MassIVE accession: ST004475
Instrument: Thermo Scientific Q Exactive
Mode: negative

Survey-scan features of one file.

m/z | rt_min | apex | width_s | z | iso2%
217.016 | 9.34 | 2.3e5 | 4 | - | -
173.009 | 9.34 | 2.2e5 | 5 | - | -
136.892 | 9.34 | 1.5e5 | 8 | - | -
293.997 | 9.34 | 1.0e5 | 3 | - | -
161.914 | 9.34 | 1.0e5 | 5 | - | -
336.887 | 9.34 | 8.1e4 | 5 | - | -
118.927 | 9.34 | 8.0e4 | 10 | - | -
236.953 | 9.34 | 5.7e4 | 6 | - | -
298.932 | 9.34 | 5.7e4 | 8 | - | -
195.906 | 9.34 | 5.3e4 | 5 | - | -
336.044 | 9.34 | 3.7e4 | 3 | - | -
157.006 | 9.34 | 3.4e4 | 37 | - | -
337.041 | 9.35 | 1.7e5 | 3 | - | -
114.934 | 9.35 | 1.4e5 | 9 | - | -
216.854 | 9.35 | 1.0e5 | 3 | - | -
171.911 | 9.35 | 7.3e4 | 7 | - | -
156.945 | 9.35 | 5.1e4 | 10 | - | -
216.020 | 9.35 | 5.0e4 | 4 | - | -
83.050 | 9.35 | 3.8e4 | 15 | - | -
338.066 | 9.36 | 8.7e4 | 5 | - | -
290.945 | 9.36 | 7.8e4 | 4 | - | -
532.840 | 9.36 | 6.0e4 | 6 | - | -
434.864 | 9.36 | 5.4e4 | 5 | - | -
274.872 | 9.36 | 4.5e4 | 5 | - | -
209.030 | 9.36 | 3.7e4 | 11 | - | -
284.911 | 9.37 | 3.6e5 | 4 | 1 | -
115.921 | 9.37 | 1.4e5 | 7 | - | -
269.910 | 9.37 | 8.1e4 | 3 | - | -
287.921 | 9.37 | 7.2e4 | 4 | - | -
264.942 | 9.37 | 3.9e4 | 3 | - | -
296.820 | 9.38 | 2.5e5 | 4 | 1 | -
219.012 | 9.38 | 1.7e5 | 5 | - | -
176.926 | 9.38 | 1.7e5 | 3 | - | -
174.988 | 9.38 | 1.0e5 | 6 | - | -
152.986 | 9.38 | 7.4e4 | 6 | - | -
282.953 | 9.38 | 5.2e4 | 5 | - | -
496.109 | 9.38 | 3.2e4 | 7 | - | -
296.982 | 9.39 | 3.1e5 | 27 | 1 | -
187.996 | 9.39 | 2.7e5 | 10 | - | -
198.899 | 9.39 | 1.1e5 | 10 | - | -
196.806 | 9.39 | 8.0e4 | 7 | - | -
186.965 | 9.39 | 7.9e4 | 19 | - | -
174.934 | 9.39 | 7.3e4 | 8 | - | -
295.986 | 9.39 | 7.2e4 | 14 | - | -
210.992 | 9.39 | 4.4e4 | 6 | - | -
226.830 | 9.39 | 4.2e4 | 5 | - | -
176.890 | 9.39 | 3.6e4 | 7 | - | -
630.818 | 9.39 | 3.5e4 | 8 | - | -
384.998 | 9.39 | 3.2e4 | 3 | - | -
282.963 | 9.39 | 1.7e5 | 9 | - | -
140.963 | 9.39 | 1.6e5 | 12 | - | -
523.999 | 9.39 | 6.0e4 | 8 | - | -
280.910 | 9.39 | 4.4e4 | 12 | - | -
218.015 | 9.39 | 4.4e4 | 5 | - | -
264.952 | 9.39 | 4.3e4 | 6 | - | -
410.563 | 9.40 | 7.6e4 | 6 | - | -
179.884 | 9.40 | 7.2e4 | 9 | - | -
198.893 | 9.41 | 2.1e5 | 11 | - | -
96.940 | 9.41 | 1.4e5 | 6 | - | -
180.900 | 9.41 | 4.7e4 | 7 | - | -
161.009 | 9.41 | 3.9e4 | 10 | - | -
80.917 | 9.41 | 3.6e4 | 9 | - | -
89.991 | 9.41 | 3.3e4 | 8 | - | -
140.977 | 9.42 | 2.1e5 | 23 | - | -
294.872 | 9.42 | 8.9e4 | 9 | - | -
265.042 | 9.42 | 6.5e4 | 6 | - | -
500.971 | 9.42 | 5.3e4 | 9 | - | -
288.997 | 9.42 | 4.3e4 | 11 | - | -
194.859 | 9.43 | 2.2e5 | 5 | - | -
610.800 | 9.44 | 9.6e4 | 12 | - | -
122.966 | 9.44 | 4.5e4 | 23 | - | -
546.930 | 9.44 | 4.5e4 | 6 | - | -
510.859 | 9.45 | 1.7e5 | 20 | - | -
334.880 | 9.45 | 1.4e5 | 19 | - | -
496.863 | 9.45 | 1.3e5 | 14 | - | -
414.846 | 9.45 | 1.1e5 | 10 | - | -
148.906 | 9.45 | 1.0e5 | 7 | - | -
297.153 | 9.45 | 8.4e4 | 98 | - | -
380.940 | 9.45 | 6.1e4 | 9 | - | -
175.946 | 9.45 | 5.5e4 | 16 | - | -
116.983 | 9.45 | 5.2e4 | 10 | - | -
285.973 | 9.45 | 4.2e4 | 7 | - | -
495.866 | 9.45 | 3.9e4 | 5 | - | -
409.146 | 9.45 | 3.8e4 | 6 | - | -
432.856 | 9.45 | 3.7e4 | 4 | - | -
262.032 | 9.45 | 3.3e4 | 6 | - | -
586.854 | 9.46 | 2.0e5 | 11 | - | -
294.928 | 9.46 | 1.3e5 | 13 | - | -
684.831 | 9.46 | 8.5e4 | 9 | - | -
300.909 | 9.46 | 6.3e4 | 12 | - | -
278.950 | 9.46 | 5.4e4 | 13 | - | -
742.883 | 9.46 | 4.3e4 | 16 | - | -
97.974 | 9.47 | 2.2e5 | 7 | - | -
138.980 | 9.47 | 1.0e5 | 16 | - | -
644.907 | 9.47 | 6.5e4 | 19 | - | -
220.943 | 9.47 | 5.7e4 | 11 | - | -
362.051 | 9.47 | 3.7e4 | 6 | - | -
523.057 | 9.47 | 3.1e4 | 6 | - | -
236.903 | 9.48 | 6.3e4 | 41 | - | -
392.905 | 9.48 | 4.7e4 | 13 | - | -
